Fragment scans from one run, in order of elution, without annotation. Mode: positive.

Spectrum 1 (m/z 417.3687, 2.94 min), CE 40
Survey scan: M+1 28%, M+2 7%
# INTENSE (> 30 %)
55.0551, 67.0553, 69.0707, 81.0707, 93.0699, 95.0862, 97.1020, 109.1017, 144.9439, 175.1492, 228.1966, 301.7937
# MODERATE (5–30 %)
87.8622

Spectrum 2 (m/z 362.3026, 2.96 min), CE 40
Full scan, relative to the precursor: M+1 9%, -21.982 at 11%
# INTENSE (> 30 %)
362.3032
# FAINT (≤ 5 %)
55.9805, 287.6827, 312.3395, 323.9991

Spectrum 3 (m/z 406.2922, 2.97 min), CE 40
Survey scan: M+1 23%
# INTENSE (> 30 %)
248.1624, 266.1728, 406.2913
# MODERATE (5–30 %)
301.7798, 301.8136
# FAINT (≤ 5 %)
53.9118, 356.3072, 361.6535

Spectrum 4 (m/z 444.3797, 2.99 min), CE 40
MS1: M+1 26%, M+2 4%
# INTENSE (> 30 %)
59.0613

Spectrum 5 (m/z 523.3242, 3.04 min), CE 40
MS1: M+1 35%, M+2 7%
# INTENSE (> 30 %)
523.3242
# MODERATE (5–30 %)
74.8803, 86.0973, 104.1079, 125.0010, 184.0740, 301.7801, 301.8130, 463.3029

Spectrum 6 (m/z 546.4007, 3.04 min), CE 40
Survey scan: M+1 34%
# INTENSE (> 30 %)
50.2060, 76.6369, 83.2438, 148.0042, 153.5889, 172.8150, 185.7656, 301.7747

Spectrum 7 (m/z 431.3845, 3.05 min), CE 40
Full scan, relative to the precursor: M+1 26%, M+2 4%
# INTENSE (> 30 %)
67.0553, 69.0709, 81.0711, 83.0861, 94.9210, 94.9289, 95.0864, 103.9139, 109.1021, 128.9113, 147.0788, 148.1647, 301.7808

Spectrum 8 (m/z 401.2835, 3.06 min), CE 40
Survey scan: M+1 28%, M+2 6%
# INTENSE (> 30 %)
226.2537, 284.2411, 298.2756, 401.2851
# MODERATE (5–30 %)
55.0553, 58.9960, 69.0707, 81.0708, 86.9906, 88.1131, 108.0466, 110.8762, 112.0400, 116.0172, 116.0540, 179.1635, 301.7965, 318.3279, 384.2585

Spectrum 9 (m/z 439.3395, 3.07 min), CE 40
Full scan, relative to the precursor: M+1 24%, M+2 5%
# INTENSE (> 30 %)
439.3401
# FAINT (≤ 5 %)
73.5558, 82.7300, 85.5816, 89.0605, 349.0177

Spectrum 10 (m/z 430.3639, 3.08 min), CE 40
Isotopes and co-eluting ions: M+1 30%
# INTENSE (> 30 %)
51.6034, 142.5534, 157.6136, 260.1300, 301.7764, 386.9431
# MODERATE (5–30 %)
50.4920

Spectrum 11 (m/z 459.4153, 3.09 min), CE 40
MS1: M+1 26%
# INTENSE (> 30 %)
74.0973
# MODERATE (5–30 %)
57.0709
# FAINT (≤ 5 %)
59.0613

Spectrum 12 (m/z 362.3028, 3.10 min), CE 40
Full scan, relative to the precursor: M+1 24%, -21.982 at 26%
# INTENSE (> 30 %)
362.3036
# FAINT (≤ 5 %)
67.9290, 301.7861, 326.0314, 332.9266

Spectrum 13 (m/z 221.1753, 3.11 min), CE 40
# INTENSE (> 30 %)
57.0704, 81.0195, 90.9776, 94.0272, 104.1076, 118.1233
# MODERATE (5–30 %)
78.0822, 140.9248

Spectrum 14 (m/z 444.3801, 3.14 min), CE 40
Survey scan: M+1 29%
# INTENSE (> 30 %)
59.0613
# MODERATE (5–30 %)
301.7732, 301.8102
# FAINT (≤ 5 %)
57.9687

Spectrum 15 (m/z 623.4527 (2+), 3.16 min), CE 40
# INTENSE (> 30 %)
89.0604, 133.0866, 177.1134, 301.7762
# MODERATE (5–30 %)
87.0454, 131.0697, 201.6994, 250.3208, 295.1464, 312.4090, 351.9376, 351.9888, 605.3962

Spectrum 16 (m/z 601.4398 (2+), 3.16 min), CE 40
# INTENSE (> 30 %)
89.0605, 133.0860
# MODERATE (5–30 %)
87.0449, 87.6227, 120.4613, 132.1452, 177.1122, 214.4169, 301.8031, 325.0342, 325.4890, 424.2369, 506.3676, 732.1613, 762.2054

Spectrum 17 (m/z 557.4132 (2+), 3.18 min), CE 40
# INTENSE (> 30 %)
89.0604, 133.0863
# MODERATE (5–30 %)
78.2282, 79.0062, 80.0552, 85.1020, 85.7122, 87.0447, 91.7771, 102.3379, 102.4182, 152.4628, 177.1131, 212.4639, 221.1388, 228.6112, 300.4753, 301.7931, 329.7150, 355.2141, 419.1862

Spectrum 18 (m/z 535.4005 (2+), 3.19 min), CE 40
# INTENSE (> 30 %)
89.0605, 133.0864
# MODERATE (5–30 %)
75.9807, 78.4752, 85.1019, 87.0449, 88.1134, 96.9010, 177.1137, 178.4989, 221.1395, 301.8068, 335.7981, 370.3556

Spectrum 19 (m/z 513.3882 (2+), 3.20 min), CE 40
# INTENSE (> 30 %)
89.0605, 133.0860
# MODERATE (5–30 %)
71.0866, 71.1873, 73.0293, 85.1018, 87.0449, 88.6155, 102.1288, 103.0161, 103.2596, 116.3367, 142.9388, 144.9346, 155.0994, 177.1126, 221.1395, 301.8092, 361.7550, 362.3618, 384.2351

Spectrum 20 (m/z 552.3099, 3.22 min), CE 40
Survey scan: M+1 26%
# INTENSE (> 30 %)
142.9388
# MODERATE (5–30 %)
59.0615, 72.9670, 301.8101

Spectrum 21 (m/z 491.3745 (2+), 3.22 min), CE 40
# INTENSE (> 30 %)
89.0605, 133.0863
# MODERATE (5–30 %)
71.0866, 73.0296, 80.0555, 85.1024, 91.1023, 161.6399, 163.9206, 177.1131, 179.4149, 199.1260, 208.3761, 221.1396, 243.1548, 265.2396, 419.6594, 535.6634, 659.5326, 811.0378, 854.4867, 937.1778

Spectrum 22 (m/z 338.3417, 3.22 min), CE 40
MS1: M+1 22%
# INTENSE (> 30 %)
55.0552, 57.0709, 69.0708, 71.0863, 83.0863, 95.0864, 97.1019, 338.3418
# MODERATE (5–30 %)
67.0545, 81.0708, 149.9201, 164.9027, 167.8197, 301.7812, 303.3050

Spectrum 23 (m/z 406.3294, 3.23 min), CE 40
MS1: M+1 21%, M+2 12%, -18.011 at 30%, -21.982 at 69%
# INTENSE (> 30 %)
360.3240, 406.3291
# MODERATE (5–30 %)
57.0712, 301.7761, 301.8077

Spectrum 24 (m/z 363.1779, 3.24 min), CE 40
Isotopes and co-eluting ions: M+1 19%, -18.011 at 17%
# INTENSE (> 30 %)
363.1777
# MODERATE (5–30 %)
57.0708, 89.0605, 90.9771, 301.7914
# FAINT (≤ 5 %)
85.1015, 133.0860, 142.9809, 149.0236, 175.1300, 239.9271, 251.0439

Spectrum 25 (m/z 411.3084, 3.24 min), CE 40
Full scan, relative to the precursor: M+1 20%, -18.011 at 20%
# INTENSE (> 30 %)
411.3084
# MODERATE (5–30 %)
81.9008, 286.2365, 301.7897

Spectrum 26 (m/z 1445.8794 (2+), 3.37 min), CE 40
# INTENSE (> 30 %)
1445.8683
# MODERATE (5–30 %)
199.1804, 227.1764, 270.1815
# FAINT (≤ 5 %)
211.1461, 213.1602, 225.1608, 228.1358, 239.1755, 256.1672, 267.2437, 284.1982, 301.7720, 301.8049, 355.2724, 369.2508, 383.2656, 426.2756, 437.3164, 539.3620, 977.6709, 2842.9829

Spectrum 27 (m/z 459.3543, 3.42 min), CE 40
# INTENSE (> 30 %)
59.0614
# MODERATE (5–30 %)
81.0707, 273.7327, 301.7953

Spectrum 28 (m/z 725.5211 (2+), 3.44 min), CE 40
# INTENSE (> 30 %)
133.0859, 177.1130
# MODERATE (5–30 %)
108.6279, 117.0919, 124.2122, 221.1390, 243.1541, 279.3512, 301.8069

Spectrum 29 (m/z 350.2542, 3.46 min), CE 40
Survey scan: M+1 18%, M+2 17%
# INTENSE (> 30 %)
105.0739, 133.1050, 171.1211, 301.7708, 350.2534
# MODERATE (5–30 %)
107.0529, 113.0604, 115.0935, 135.0835, 143.0894, 218.1579, 301.8116

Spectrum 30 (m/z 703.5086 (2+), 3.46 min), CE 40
# INTENSE (> 30 %)
133.0863, 177.1130, 221.1388
# MODERATE (5–30 %)
105.0718, 199.1267, 208.7226, 229.6498, 301.7880, 359.2461, 406.4061, 521.8962, 625.4058, 797.8826, 1091.4165

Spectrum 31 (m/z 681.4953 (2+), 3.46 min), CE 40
# INTENSE (> 30 %)
133.0862, 177.1119, 221.1392, 301.7808
# MODERATE (5–30 %)
103.1358, 106.1870, 117.0913, 117.7904, 133.2550, 159.2542, 189.3081, 199.1247, 209.1925, 241.1445, 247.1792, 362.7650, 385.3709, 490.4258, 750.0003, 1232.9244

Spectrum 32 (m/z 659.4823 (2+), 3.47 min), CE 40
# INTENSE (> 30 %)
117.0916, 133.0864, 177.1126
# MODERATE (5–30 %)
97.0342, 102.1282, 119.0968, 133.5788, 138.4661, 138.9241, 177.7636, 199.1261, 220.1239, 221.1392, 301.7887, 318.9684, 1304.8378

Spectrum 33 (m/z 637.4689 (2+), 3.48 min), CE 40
# INTENSE (> 30 %)
89.0606, 133.0863, 177.1123
# MODERATE (5–30 %)
112.3271, 118.2032, 172.5421, 199.1252, 221.1390, 301.7911, 387.8611, 403.5381

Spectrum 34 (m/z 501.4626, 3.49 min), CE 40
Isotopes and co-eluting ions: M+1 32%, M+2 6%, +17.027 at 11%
# INTENSE (> 30 %)
88.1129
# MODERATE (5–30 %)
301.8048
# FAINT (≤ 5 %)
59.0616, 71.0864

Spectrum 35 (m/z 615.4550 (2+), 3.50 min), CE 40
# INTENSE (> 30 %)
89.0606, 133.0864, 177.1126
# MODERATE (5–30 %)
85.1015, 87.0451, 107.4132, 108.9987, 117.0911, 124.4142, 199.1262, 214.9061, 301.8025, 361.9276, 394.8831, 597.4020, 814.7147, 826.8661, 961.1785

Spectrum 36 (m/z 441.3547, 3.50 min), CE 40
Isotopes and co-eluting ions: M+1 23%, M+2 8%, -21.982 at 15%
# INTENSE (> 30 %)
441.3558
# MODERATE (5–30 %)
301.7886
# FAINT (≤ 5 %)
54.7587, 63.2534, 79.7495, 105.2799, 111.7778, 138.0303, 147.2155, 164.3863

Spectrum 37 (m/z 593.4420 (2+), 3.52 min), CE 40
# INTENSE (> 30 %)
89.0605, 133.0860
# MODERATE (5–30 %)
85.1020, 87.0449, 95.0858, 97.1021, 117.0913, 177.1122, 197.0846, 199.1260, 301.8088, 927.6030, 931.4460, 1181.6123

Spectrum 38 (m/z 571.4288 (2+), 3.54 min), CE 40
# INTENSE (> 30 %)
89.0606, 133.0862, 177.1127
# MODERATE (5–30 %)
85.1022, 87.0451, 117.0931, 199.1247, 212.6753, 221.1393, 301.8078, 357.8147, 372.2316, 438.6327, 767.4521, 780.5172
# FAINT (≤ 5 %)
93.5286, 681.4817

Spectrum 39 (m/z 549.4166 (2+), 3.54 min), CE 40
# INTENSE (> 30 %)
89.0605, 133.0866
# MODERATE (5–30 %)
80.0555, 82.2010, 83.0864, 85.1020, 87.0449, 111.7158, 177.1129, 199.1258, 207.8202, 221.1393, 282.4203, 286.2520, 301.7904, 324.3771, 784.4999, 804.3660, 1065.0546

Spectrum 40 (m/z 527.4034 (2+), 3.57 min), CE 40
# INTENSE (> 30 %)
89.0605, 133.0863
# MODERATE (5–30 %)
73.0296, 85.1021, 87.0451, 117.0919, 164.1047, 177.1124, 199.1256, 221.1391, 301.7728, 301.8168, 740.4818
# FAINT (≤ 5 %)
76.0489, 78.0459, 111.9733, 131.0706, 229.6285, 562.8840

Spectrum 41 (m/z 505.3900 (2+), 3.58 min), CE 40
# INTENSE (> 30 %)
89.0606, 133.0862
# MODERATE (5–30 %)
71.0866, 73.0295, 80.0553, 85.1021, 87.0451, 90.1276, 102.0687, 124.0817, 137.8065, 173.6857, 177.1129, 221.1395, 290.2437, 301.7941

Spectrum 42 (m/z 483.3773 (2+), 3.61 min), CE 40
# INTENSE (> 30 %)
89.0606, 133.0862
# MODERATE (5–30 %)
71.0867, 73.0294, 73.0656, 85.1020, 87.0448, 97.5940, 102.0685, 102.1285, 110.6222, 177.1128, 199.1245, 215.3734, 217.8467, 221.1386, 283.1755, 284.1807, 301.7914, 363.7754, 517.6525, 543.7916

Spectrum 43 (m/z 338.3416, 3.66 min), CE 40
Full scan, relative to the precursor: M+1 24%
# INTENSE (> 30 %)
55.0554, 57.0710, 69.0710, 83.0864, 301.7735, 321.3167, 338.3411
# MODERATE (5–30 %)
67.0553, 71.0865, 81.0709, 93.0712, 95.0865, 97.1021, 303.3076

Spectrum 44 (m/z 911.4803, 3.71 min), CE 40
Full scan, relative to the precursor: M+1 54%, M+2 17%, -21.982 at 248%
# INTENSE (> 30 %)
124.9379, 142.9484, 509.2052, 911.4814
# MODERATE (5–30 %)
91.0552, 198.9743, 301.7802, 301.8213, 527.2171
# FAINT (≤ 5 %)
91.0671, 102.0806, 176.9938, 364.1390, 373.2119, 875.3802

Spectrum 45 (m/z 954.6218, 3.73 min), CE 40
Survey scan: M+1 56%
# INTENSE (> 30 %)
88.1129
# FAINT (≤ 5 %)
301.7937, 385.2751

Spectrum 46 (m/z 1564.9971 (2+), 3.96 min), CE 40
# INTENSE (> 30 %)
1564.9897
# MODERATE (5–30 %)
227.1763, 266.1518, 270.1816, 284.1980, 308.1968, 324.2276, 379.2374, 383.2630, 393.2870, 421.2840, 492.3182, 534.3681, 595.4175, 605.4058, 676.4409, 1072.7021, 1406.4094, 1462.8605, 2057.2896
# FAINT (≤ 5 %)
326.2448, 1557.9788

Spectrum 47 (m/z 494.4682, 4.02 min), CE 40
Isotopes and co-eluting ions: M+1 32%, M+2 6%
# INTENSE (> 30 %)
59.0613
# MODERATE (5–30 %)
301.7812
# FAINT (≤ 5 %)
128.0714, 154.1234

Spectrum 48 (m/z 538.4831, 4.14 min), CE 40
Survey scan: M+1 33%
# INTENSE (> 30 %)
85.0292, 538.4828
# MODERATE (5–30 %)
60.0817
# FAINT (≤ 5 %)
55.0551, 57.0344, 57.0707, 69.0708, 71.0866, 88.1127, 144.1024, 301.7880

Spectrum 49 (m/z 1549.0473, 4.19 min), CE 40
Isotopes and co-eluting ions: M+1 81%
# INTENSE (> 30 %)
184.0737, 728.5239
# MODERATE (5–30 %)
125.0003

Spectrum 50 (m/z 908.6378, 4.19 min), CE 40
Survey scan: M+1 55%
# INTENSE (> 30 %)
88.1129
# FAINT (≤ 5 %)
339.2889

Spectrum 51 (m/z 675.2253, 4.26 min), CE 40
# INTENSE (> 30 %)
184.0736
# MODERATE (5–30 %)
86.0972, 125.0002
# FAINT (≤ 5 %)
60.0817, 71.0738, 98.9848, 104.1077

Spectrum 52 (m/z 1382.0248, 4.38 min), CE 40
# INTENSE (> 30 %)
184.0737
# MODERATE (5–30 %)
125.0002, 185.0770, 678.5077, 679.5108, 704.5242, 705.5272
# FAINT (≤ 5 %)
98.9848, 104.1078

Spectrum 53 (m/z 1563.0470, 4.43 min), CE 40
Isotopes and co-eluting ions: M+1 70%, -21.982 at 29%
# INTENSE (> 30 %)
184.0737
# MODERATE (5–30 %)
125.0002, 704.5238

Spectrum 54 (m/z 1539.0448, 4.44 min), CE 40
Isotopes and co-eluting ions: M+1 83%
# INTENSE (> 30 %)
184.0737, 704.5236
# MODERATE (5–30 %)
125.0002

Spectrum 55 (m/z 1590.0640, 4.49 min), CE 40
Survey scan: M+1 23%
# INTENSE (> 30 %)
184.0737
# MODERATE (5–30 %)
125.0002, 185.0770, 704.5237, 705.5272

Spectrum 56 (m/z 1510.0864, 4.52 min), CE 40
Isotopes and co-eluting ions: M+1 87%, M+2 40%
# INTENSE (> 30 %)
184.0736
# MODERATE (5–30 %)
125.0002, 730.5390, 780.5546, 1510.0864
# FAINT (≤ 5 %)
104.1076

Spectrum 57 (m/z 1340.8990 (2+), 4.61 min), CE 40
# INTENSE (> 30 %)
199.1808, 211.1444, 228.1345, 242.1501, 310.2128, 1253.8435, 1749.1825
# MODERATE (5–30 %)
227.1756, 381.2472, 559.3617, 763.5076, 862.5757, 933.6167, 934.6172, 1202.7892, 1203.7950, 1252.8385, 1429.9563, 1579.0760, 1750.1741, 1820.2206, 1919.2993

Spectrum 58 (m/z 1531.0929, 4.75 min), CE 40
# INTENSE (> 30 %)
184.0736
# MODERATE (5–30 %)
125.0002, 756.5549

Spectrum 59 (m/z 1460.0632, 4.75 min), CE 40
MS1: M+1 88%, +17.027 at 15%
# INTENSE (> 30 %)
184.0735
# MODERATE (5–30 %)
125.0001, 730.5391, 1460.0751
# FAINT (≤ 5 %)
104.1075, 756.5542

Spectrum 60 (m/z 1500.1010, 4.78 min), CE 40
# INTENSE (> 30 %)
184.0736
# MODERATE (5–30 %)
125.0001, 185.0770, 744.5545, 745.5581, 756.5540, 757.5579
# FAINT (≤ 5 %)
104.1076, 718.5385, 783.5735

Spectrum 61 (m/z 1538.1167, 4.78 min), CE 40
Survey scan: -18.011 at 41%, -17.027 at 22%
# INTENSE (> 30 %)
184.0735
# MODERATE (5–30 %)
125.0001, 185.0768, 756.5544, 757.5574, 782.5699, 783.5734

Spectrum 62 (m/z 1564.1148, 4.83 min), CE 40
# INTENSE (> 30 %)
184.0735
# MODERATE (5–30 %)
125.0001, 703.5753

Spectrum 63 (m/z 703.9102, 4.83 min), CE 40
# INTENSE (> 30 %)
184.0736
# MODERATE (5–30 %)
86.0972, 125.0002
# FAINT (≤ 5 %)
60.0817, 98.9848

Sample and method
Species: Homo sapiens; Rickettsia parkeri
Instrument: Thermo Q Exactive HF hybrid Orbitrap
Strain: A549
Material: A549 cells
Time: 4 days
Treatment: Rickettsia parkeri infection
Dataset: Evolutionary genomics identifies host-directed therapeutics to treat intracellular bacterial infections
